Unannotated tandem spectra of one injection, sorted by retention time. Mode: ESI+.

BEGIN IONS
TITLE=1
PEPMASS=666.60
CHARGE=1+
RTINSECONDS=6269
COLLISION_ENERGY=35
287.06 27
313.17 19
337.50 21
377.33 20
459.31 18
461.27 26
479.24 18
533.64 30
551.34 25
600.26 38
607.59 20
609.41 25
617.71 18
618.65 24
621.25 62
623.21 27
635.51 40
649.42 100
END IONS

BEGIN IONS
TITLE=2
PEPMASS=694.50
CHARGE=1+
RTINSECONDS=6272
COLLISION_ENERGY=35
607.31 7
663.35 100
END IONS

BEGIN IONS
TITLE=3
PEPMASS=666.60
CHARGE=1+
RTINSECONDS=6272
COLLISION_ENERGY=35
404.47 9
476.20 9
483.45 8
553.33 10
554.30 46
599.63 26
603.03 8
606.34 13
607.34 8
608.30 9
609.30 22
610.39 100
616.43 9
617.54 17
631.99 22
634.86 35
648.60 53
649.46 19
END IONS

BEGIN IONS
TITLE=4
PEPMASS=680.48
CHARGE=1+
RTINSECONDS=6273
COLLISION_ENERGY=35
237.32 8
397.43 9
420.29 16
447.20 9
505.67 11
561.35 10
567.31 9
606.40 27
613.44 20
624.52 12
630.46 11
631.42 32
634.52 13
648.24 21
649.49 49
661.70 21
662.52 100
663.28 8
END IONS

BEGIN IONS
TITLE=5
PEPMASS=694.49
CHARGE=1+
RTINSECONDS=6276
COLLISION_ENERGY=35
607.47 7
663.36 100
END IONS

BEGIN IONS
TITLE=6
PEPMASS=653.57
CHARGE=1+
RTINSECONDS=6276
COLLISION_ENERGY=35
186.95 9
201.06 12
215.13 10
219.04 18
229.15 10
319.23 10
333.09 12
355.26 20
369.39 18
383.26 100
389.04 25
401.40 22
579.44 22
593.51 10
595.40 12
604.61 12
634.91 35
635.61 50
END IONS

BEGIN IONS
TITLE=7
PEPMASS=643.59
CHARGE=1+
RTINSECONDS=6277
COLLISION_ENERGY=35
323.12 12
325.47 6
335.48 100
336.42 22
349.43 6
443.35 6
541.37 6
555.25 11
569.39 12
576.34 9
580.72 6
583.44 7
585.52 20
594.22 5
625.05 13
625.71 31
626.60 9
643.80 12
END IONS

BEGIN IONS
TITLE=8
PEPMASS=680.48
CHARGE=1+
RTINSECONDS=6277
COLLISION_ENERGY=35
345.18 19
411.33 19
419.24 18
477.28 24
491.53 17
533.40 23
551.34 27
593.38 25
607.39 45
613.61 35
621.36 21
631.42 47
632.68 18
635.06 21
645.09 19
649.42 48
662.64 41
663.61 100
END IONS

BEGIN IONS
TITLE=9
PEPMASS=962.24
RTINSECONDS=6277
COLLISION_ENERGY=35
417.08 40
533.34 27
547.30 56
631.45 34
709.55 29
727.92 37
755.79 29
788.14 33
789.70 27
859.91 25
883.13 32
899.72 27
902.05 87
915.72 27
916.80 42
943.46 90
944.34 100
945.03 32
END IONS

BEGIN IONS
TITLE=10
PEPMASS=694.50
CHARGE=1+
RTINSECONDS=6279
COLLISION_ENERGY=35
607.36 8
663.33 100
END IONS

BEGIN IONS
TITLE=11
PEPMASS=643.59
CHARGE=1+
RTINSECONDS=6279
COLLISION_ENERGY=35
308.44 10
335.42 100
336.51 30
372.89 10
453.31 9
513.25 9
530.65 8
540.16 9
555.46 14
569.13 17
584.10 16
585.75 31
587.43 8
597.45 17
599.70 18
625.14 30
626.02 17
643.51 22
END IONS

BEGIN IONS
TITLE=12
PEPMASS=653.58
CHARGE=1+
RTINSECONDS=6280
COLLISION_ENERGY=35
186.96 11
200.92 12
215.08 15
218.92 12
229.11 10
319.34 14
333.07 15
341.33 11
351.20 11
369.13 28
383.31 100
389.28 32
401.32 25
579.42 13
593.34 22
603.30 11
634.68 19
635.64 60
END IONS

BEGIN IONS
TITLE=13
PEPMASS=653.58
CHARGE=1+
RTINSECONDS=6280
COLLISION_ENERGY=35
188.91 15
191.03 18
200.95 24
215.02 27
219.10 19
229.14 23
232.93 16
247.10 14
355.45 18
369.31 18
383.33 100
384.33 26
389.35 19
390.21 14
401.43 28
635.82 26
636.54 35
637.48 18
END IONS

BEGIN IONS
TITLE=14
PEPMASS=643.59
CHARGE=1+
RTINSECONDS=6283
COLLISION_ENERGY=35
308.44 10
334.46 9
335.47 100
336.50 22
367.30 7
395.27 7
420.42 8
433.80 15
455.40 7
462.46 7
499.23 7
513.34 15
583.38 6
585.70 20
611.38 16
625.24 25
626.08 22
643.75 11
END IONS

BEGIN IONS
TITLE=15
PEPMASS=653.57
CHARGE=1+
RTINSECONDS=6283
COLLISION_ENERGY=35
201.02 14
205.04 9
215.16 13
219.04 14
232.95 12
243.10 12
333.25 11
341.26 9
355.30 18
369.34 25
383.27 100
389.27 26
401.14 36
505.36 10
579.36 15
593.56 12
634.87 31
635.68 55
END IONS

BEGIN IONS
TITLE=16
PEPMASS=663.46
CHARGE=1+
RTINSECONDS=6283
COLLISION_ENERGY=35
495.28 5
551.25 38
552.29 45
607.35 86
608.40 100
646.62 5
END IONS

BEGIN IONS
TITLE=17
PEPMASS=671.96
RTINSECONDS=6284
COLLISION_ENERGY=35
362.87 9
457.47 14
483.45 11
522.87 12
527.40 9
533.37 10
541.15 9
555.59 10
583.18 10
611.53 11
613.46 18
625.89 23
630.63 12
637.28 10
639.22 13
640.44 12
653.51 100
654.62 26
END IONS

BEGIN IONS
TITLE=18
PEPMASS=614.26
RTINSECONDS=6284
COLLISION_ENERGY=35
306.32 17
307.26 75
333.47 20
367.70 18
407.16 21
509.42 38
513.50 18
546.39 23
555.75 40
564.29 21
567.68 29
568.73 17
581.92 16
582.57 22
586.68 15
595.44 59
596.40 100
597.38 25
END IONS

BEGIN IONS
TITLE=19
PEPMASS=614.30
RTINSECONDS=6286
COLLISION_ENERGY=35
307.13 39
307.75 13
325.38 10
333.41 23
449.48 12
454.50 11
515.73 12
523.16 12
529.57 10
554.55 21
564.33 26
567.43 11
577.31 10
578.86 13
582.17 14
595.51 100
596.57 76
597.36 13
END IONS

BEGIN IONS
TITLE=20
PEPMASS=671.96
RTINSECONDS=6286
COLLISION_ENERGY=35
265.11 12
335.37 11
343.34 13
349.19 10
427.36 9
539.55 9
541.25 14
555.49 10
567.17 15
583.08 15
597.55 10
598.42 14
613.73 17
622.30 13
626.17 19
653.56 100
654.72 23
655.53 9
END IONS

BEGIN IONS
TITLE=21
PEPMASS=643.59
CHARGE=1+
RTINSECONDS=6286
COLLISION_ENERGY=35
195.08 17
237.26 16
239.24 16
333.08 17
335.32 49
336.39 82
337.67 39
393.52 24
459.57 16
498.38 18
523.17 29
559.49 16
581.30 17
583.93 23
586.71 35
601.61 16
626.40 94
627.26 100
END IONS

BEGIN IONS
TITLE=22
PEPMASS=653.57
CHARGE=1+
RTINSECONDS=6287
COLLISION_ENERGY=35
187.13 11
190.97 14
200.99 28
215.17 22
218.93 21
233.05 18
247.18 13
355.23 46
369.23 18
383.35 100
384.38 54
389.23 18
401.25 46
402.29 11
407.04 13
587.36 17
635.66 14
636.58 46
END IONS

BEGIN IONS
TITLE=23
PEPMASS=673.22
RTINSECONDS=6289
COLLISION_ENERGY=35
227.17 11
415.28 17
469.31 12
552.22 10
559.12 21
567.34 9
573.67 10
585.63 10
599.47 11
613.59 22
614.72 21
615.68 32
623.11 15
636.84 17
641.17 12
654.59 72
655.40 100
656.45 22
END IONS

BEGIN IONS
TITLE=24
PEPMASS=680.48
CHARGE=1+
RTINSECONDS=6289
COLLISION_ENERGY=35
325.02 13
329.28 13
351.12 17
411.37 13
417.39 13
465.35 15
533.56 14
551.52 16
591.54 21
593.37 19
607.04 18
613.49 23
617.61 20
625.02 24
631.41 45
647.32 17
649.48 52
663.09 100
END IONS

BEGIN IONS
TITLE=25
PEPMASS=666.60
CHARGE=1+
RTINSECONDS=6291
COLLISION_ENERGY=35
311.48 16
376.36 13
423.56 16
425.39 13
429.55 14
479.27 18
493.09 12
551.45 15
593.40 13
607.29 40
609.16 17
611.28 18
618.67 27
621.58 17
633.35 17
639.70 19
649.04 98
649.79 100
END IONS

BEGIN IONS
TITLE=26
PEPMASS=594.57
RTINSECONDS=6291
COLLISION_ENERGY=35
330.32 11
576.63 100
END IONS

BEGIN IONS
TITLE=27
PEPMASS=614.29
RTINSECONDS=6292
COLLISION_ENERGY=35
228.76 15
305.27 21
307.28 88
308.43 20
333.40 14
344.30 15
395.13 15
487.67 13
526.85 26
533.49 13
553.30 16
564.67 47
568.49 16
572.19 18
577.84 13
579.58 17
595.86 100
597.03 75
END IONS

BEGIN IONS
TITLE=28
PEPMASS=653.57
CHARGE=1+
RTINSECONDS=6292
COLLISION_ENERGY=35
201.10 45
215.11 28
247.04 17
285.16 14
332.81 15
333.58 19
341.15 15
355.25 18
369.37 19
383.29 100
384.34 43
389.21 43
401.19 46
402.15 15
587.18 14
605.33 14
635.92 25
636.74 39
END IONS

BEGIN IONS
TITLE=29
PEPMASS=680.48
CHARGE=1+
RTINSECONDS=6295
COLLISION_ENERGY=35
323.16 12
492.02 13
547.56 16
568.28 16
591.30 13
605.70 15
608.00 16
613.46 11
617.74 27
623.68 37
624.52 14
630.81 20
631.58 49
648.60 15
649.46 26
661.30 62
662.44 100
663.30 23
END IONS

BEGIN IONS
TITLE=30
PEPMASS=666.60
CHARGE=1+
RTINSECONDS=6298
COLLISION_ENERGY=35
311.26 16
325.02 12
336.47 12
341.48 11
496.58 11
553.31 23
554.38 19
578.45 36
585.50 19
599.53 23
606.58 13
609.35 18
610.42 93
617.39 21
635.49 28
647.99 28
648.60 100
649.36 27
END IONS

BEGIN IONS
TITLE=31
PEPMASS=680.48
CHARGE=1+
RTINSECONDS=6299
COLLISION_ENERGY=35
343.44 7
485.45 7
535.59 7
541.36 8
563.62 11
606.38 15
608.40 12
612.62 9
617.35 14
620.44 21
623.14 29
630.76 10
631.53 13
634.70 13
644.98 13
661.40 30
662.34 100
663.28 27
END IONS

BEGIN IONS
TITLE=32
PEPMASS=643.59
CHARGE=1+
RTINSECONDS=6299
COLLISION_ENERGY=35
335.25 34
336.47 54
337.51 16
374.97 15
447.34 11
522.86 14
542.74 11
568.55 12
569.84 11
577.36 17
584.30 13
586.80 18
595.05 11
608.77 28
614.12 11
626.66 100
627.55 14
643.90 12
END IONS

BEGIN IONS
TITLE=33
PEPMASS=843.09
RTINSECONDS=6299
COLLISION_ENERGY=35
284.95 25
347.15 30
397.27 33
414.35 26
430.11 44
447.28 37
486.99 33
545.62 30
591.65 29
665.55 27
731.05 38
739.77 34
743.72 29
783.78 23
785.72 37
816.30 27
824.48 100
825.95 36
END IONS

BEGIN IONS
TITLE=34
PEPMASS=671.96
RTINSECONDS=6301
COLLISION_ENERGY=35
629.18 100
END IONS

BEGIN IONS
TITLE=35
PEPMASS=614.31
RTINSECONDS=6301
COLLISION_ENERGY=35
193.15 48
241.63 100
311.00 59
409.16 26
471.59 24
472.23 35
565.32 67
END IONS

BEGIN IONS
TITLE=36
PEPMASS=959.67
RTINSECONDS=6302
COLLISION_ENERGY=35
625.72 21
897.78 95
904.30 100
END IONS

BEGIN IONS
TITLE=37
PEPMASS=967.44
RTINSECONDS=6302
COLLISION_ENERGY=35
451.35 100
692.70 43
804.83 32
END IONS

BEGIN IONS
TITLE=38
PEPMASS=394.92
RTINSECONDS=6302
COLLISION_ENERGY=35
155.05 21
181.12 52
181.90 28
196.96 54
240.45 29
241.27 14
287.34 9
295.66 44
321.19 100
335.48 25
337.34 29
348.33 41
349.19 10
351.25 18
360.07 29
367.28 27
373.08 11
377.02 15
END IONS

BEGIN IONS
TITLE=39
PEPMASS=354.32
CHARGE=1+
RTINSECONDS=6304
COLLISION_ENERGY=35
295.28 6
313.17 100
331.09 45
END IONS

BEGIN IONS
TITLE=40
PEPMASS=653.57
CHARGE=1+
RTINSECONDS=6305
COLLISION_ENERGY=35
195.89 22
219.25 11
229.14 47
270.75 20
294.97 14
340.94 45
349.49 53
369.31 21
371.23 28
383.35 100
384.44 16
389.73 13
401.25 32
406.90 12
623.65 18
634.90 17
635.71 24
640.14 13
END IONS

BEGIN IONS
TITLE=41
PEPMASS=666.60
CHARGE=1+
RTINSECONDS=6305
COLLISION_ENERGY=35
318.00 53
397.39 38
413.88 63
466.70 45
485.26 70
499.91 51
504.46 31
525.45 84
554.34 100
587.49 26
624.96 43
630.77 20
644.92 39
END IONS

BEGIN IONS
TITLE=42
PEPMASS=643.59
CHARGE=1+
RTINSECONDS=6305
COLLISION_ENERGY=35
193.00 11
293.20 29
295.30 21
305.30 10
335.54 19
393.11 35
408.26 24
443.59 11
470.99 28
551.19 40
583.66 17
600.70 41
625.10 7
625.78 10
627.02 23
634.46 100
639.37 25
END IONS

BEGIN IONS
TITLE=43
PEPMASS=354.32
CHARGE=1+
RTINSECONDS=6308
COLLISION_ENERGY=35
295.15 5
313.06 100
330.96 38
END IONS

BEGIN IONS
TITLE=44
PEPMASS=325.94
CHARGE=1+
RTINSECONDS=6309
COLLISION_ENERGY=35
268.15 20
269.13 100
270.21 11
284.84 39
305.09 6
308.07 6
END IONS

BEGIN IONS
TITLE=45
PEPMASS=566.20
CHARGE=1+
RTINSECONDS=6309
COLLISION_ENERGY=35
290.71 36
327.19 21
370.72 55
435.51 26
479.01 81
524.39 23
525.77 100
534.41 49
542.64 67
543.32 22
548.35 62
557.81 50
END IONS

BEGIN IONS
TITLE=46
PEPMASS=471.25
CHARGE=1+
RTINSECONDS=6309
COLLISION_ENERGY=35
291.39 21
321.41 46
339.19 30
373.32 54
425.32 100
429.96 96
447.67 23
453.47 21
457.47 60
459.39 42
END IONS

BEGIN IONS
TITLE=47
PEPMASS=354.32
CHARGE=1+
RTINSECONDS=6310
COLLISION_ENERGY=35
169.19 6
267.34 4
312.67 6
313.99 100
331.35 8
332.26 5
336.68 17
341.78 8
END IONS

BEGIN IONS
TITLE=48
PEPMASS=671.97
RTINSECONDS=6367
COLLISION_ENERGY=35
509.15 32
535.10 40
582.73 28
599.97 66
618.05 52
625.65 57
626.25 41
628.88 31
630.58 75
636.30 26
642.38 100
644.47 36
649.00 60
649.77 44
650.49 29
653.67 57
663.47 28
664.14 49
END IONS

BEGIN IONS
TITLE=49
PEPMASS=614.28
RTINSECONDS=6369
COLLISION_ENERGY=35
235.18 23
306.11 27
459.12 44
533.56 26
542.41 25
545.83 54
552.88 24
572.67 55
583.81 70
584.92 50
587.12 100
590.19 31
590.98 30
591.72 79
595.63 45
596.28 60
597.53 31
601.10 43
END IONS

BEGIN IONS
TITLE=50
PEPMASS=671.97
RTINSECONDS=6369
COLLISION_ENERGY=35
429.43 15
454.70 15
489.78 17
571.72 44
599.71 12
610.56 13
631.66 40
636.03 26
644.42 21
654.07 100
END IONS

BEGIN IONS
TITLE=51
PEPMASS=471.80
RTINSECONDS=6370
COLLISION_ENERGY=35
331.07 24
347.47 29
361.53 37
372.91 32
387.09 30
424.69 77
427.15 38
428.99 30
439.95 60
443.76 24
444.70 22
448.67 23
453.84 75
455.09 21
460.41 33
462.64 44
467.17 41
471.47 100
END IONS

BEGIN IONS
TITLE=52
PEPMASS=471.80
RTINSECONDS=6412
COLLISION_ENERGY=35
425.76 26
453.97 100
END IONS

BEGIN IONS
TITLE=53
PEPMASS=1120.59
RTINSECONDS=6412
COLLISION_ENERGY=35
786.29 10
878.08 60
989.80 11
1002.78 31
1030.46 14
1091.29 100
END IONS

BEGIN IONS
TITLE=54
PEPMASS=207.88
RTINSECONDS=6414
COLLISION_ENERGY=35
189.79 100
207.81 6
END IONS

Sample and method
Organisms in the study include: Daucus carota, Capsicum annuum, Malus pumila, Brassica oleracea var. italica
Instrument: LTQ-FT (Thermo Fisher Scientific)
Run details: tissue: peeled fruit; isolate: KDRI2022_SE62_KP011; organism: Citrus sinensis
Data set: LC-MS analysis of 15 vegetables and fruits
